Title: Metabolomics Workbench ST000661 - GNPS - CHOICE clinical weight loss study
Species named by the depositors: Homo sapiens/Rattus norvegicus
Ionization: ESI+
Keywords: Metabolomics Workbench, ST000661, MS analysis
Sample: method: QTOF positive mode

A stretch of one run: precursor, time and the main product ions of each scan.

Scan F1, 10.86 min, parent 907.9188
strong (>30%): 604.538 605.542 606.548 607.557 608.562
medium (5-30%): 577.512 578.516 603.534 609.572 610.575 633.575 634.579 890.816
weak (<5%): 632.569

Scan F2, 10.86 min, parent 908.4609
strong (>30%): 604.537 605.542 606.546 607.557 608.562
medium (5-30%): 577.516 578.518 603.536 609.574 610.576 633.574 634.574
weak (<5%): 579.531 632.566

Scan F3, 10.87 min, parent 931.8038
strong (>30%): 601.518 602.521 603.533 604.535 629.550 630.553 631.565 632.567 633.581 634.583 914.824
medium (5-30%): 605.549 606.553 928.894

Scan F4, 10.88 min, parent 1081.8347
strong (>30%): 195.035 1081.844
medium (5-30%): 116.967 685.611

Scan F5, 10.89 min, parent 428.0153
strong (>30%): 163.113 165.092 165.109 205.123
medium (5-30%): 231.139 275.198

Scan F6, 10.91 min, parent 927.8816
strong (>30%): 603.535 605.551 617.552 619.565 621.580 910.797
medium (5-30%): 577.519 591.536 601.521 628.544 629.552 630.554 631.567 645.583

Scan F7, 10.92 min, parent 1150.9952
strong (>30%): 1150.995
medium (5-30%): 573.488 575.502 597.490 599.503 601.519 657.582 659.597 851.712 853.727 877.730
weak (<5%): 571.474 655.566 879.744

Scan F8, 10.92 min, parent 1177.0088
strong (>30%): 879.745 1177.011
medium (5-30%): 575.504 597.487 599.502 601.519 855.745 877.728
weak (<5%): 573.491 577.519 603.535 623.508 903.746 1159.986

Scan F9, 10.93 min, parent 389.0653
strong (>30%): 116.969 195.036
medium (5-30%): 371.055 389.066
weak (<5%): 134.980

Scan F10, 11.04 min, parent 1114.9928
strong (>30%): 841.726 1114.995
medium (5-30%): 561.489 575.503 577.520 601.519 815.716 817.724 855.745 869.757
weak (<5%): 559.470 563.502 587.504 1097.956

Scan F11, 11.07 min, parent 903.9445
strong (>30%): 603.536 604.539
medium (5-30%): 601.520 602.523 605.550 606.553 886.794

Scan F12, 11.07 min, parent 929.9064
strong (>30%): 601.518 602.522 603.537 604.540 629.548 630.555 631.571 632.569 878.732 894.730 912.812
medium (5-30%): 599.506 600.503 614.489

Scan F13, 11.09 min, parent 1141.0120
strong (>30%): 1141.009
medium (5-30%): 585.488 587.502 599.505 601.520 841.728 843.742 867.741 881.763
weak (<5%): 575.501 577.520 589.518 603.535 869.760

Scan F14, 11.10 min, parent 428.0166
strong (>30%): 165.089
medium (5-30%): 149.099 159.123 176.079 189.128 345.276

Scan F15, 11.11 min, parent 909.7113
strong (>30%): 909.716
medium (5-30%): 607.555 608.565
weak (<5%): 580.537 599.505 600.498 606.556 609.574 610.573 627.459 635.598 821.639 891.710 906.898

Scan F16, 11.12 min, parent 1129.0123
strong (>30%): 575.503 855.744 1129.010
medium (5-30%): 549.487 551.503 573.488 577.519 599.502 601.519 603.535 829.728 831.744 857.759 1111.983

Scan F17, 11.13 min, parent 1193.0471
strong (>30%): 1193.040
medium (5-30%): 599.502 601.518 613.520 893.758 895.775
weak (<5%): 575.503 577.520 603.533 615.533 855.742 857.757 881.757 1176.015

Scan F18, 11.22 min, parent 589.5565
strong (>30%): 589.552
weak (<5%): 57.038 57.075 71.086 81.072 83.089 85.102 135.115 149.133 233.225 277.215 307.296 395.070 587.701

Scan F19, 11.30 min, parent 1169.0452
strong (>30%): 895.778 1169.043
medium (5-30%): 575.503 577.517 601.519 603.535 613.519 615.537 869.758 871.781
weak (<5%): 589.517 599.501 831.745 857.768

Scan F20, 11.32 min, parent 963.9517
strong (>30%): 576.506 577.509 578.513 605.542 662.610 663.619 664.628 665.637 666.636 688.632 689.635 690.639
medium (5-30%): 604.535 606.547

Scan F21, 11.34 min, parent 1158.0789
strong (>30%): 575.502 577.519 578.523 601.519 602.523 603.535 604.538 857.760 858.765 883.774 884.780 1141.019
medium (5-30%): 576.507 856.749

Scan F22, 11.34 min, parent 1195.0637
strong (>30%): 1195.056
medium (5-30%): 601.519 602.522 603.530 604.537 613.516 858.767 895.774 897.791
weak (<5%): 577.517 615.535 884.778 893.758 921.785

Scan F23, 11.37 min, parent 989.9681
strong (>30%): 602.522 603.526 604.529 688.632 689.636 690.643 691.652 692.655
medium (5-30%): 601.520 687.628 972.893 986.783

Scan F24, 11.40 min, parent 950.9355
strong (>30%): 578.523 579.526 649.609 650.617 651.620 676.632 677.635
medium (5-30%): 577.519 601.517 606.554 648.599 651.536 675.630 933.797

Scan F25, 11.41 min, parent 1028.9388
strong (>30%): 1028.949
medium (5-30%): 603.534 673.605 675.629 677.640 731.677
weak (<5%): 195.034 575.503 701.642 703.661 715.661 728.667 729.671 730.679

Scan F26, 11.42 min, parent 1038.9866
strong (>30%): 599.503 741.676 1021.915
medium (5-30%): 627.534 689.644 739.659
weak (<5%): 715.659

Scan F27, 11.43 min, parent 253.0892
strong (>30%): 59.064 116.968 195.037
medium (5-30%): 134.979 253.089

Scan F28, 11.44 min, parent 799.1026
strong (>30%): 217.017 411.046
medium (5-30%): 524.480 525.474 587.054 605.078 799.109

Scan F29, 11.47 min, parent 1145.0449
strong (>30%): 1145.041
medium (5-30%): 577.521 589.522 615.534 871.774 979.864
weak (<5%): 575.500 591.539 601.517 603.534 605.550 843.740 845.748 857.755

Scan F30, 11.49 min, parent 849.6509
strong (>30%): 575.503 576.508 849.660
medium (5-30%): 549.485 550.491 551.503 552.507 578.523 604.537
weak (<5%): 548.473 577.516 603.538
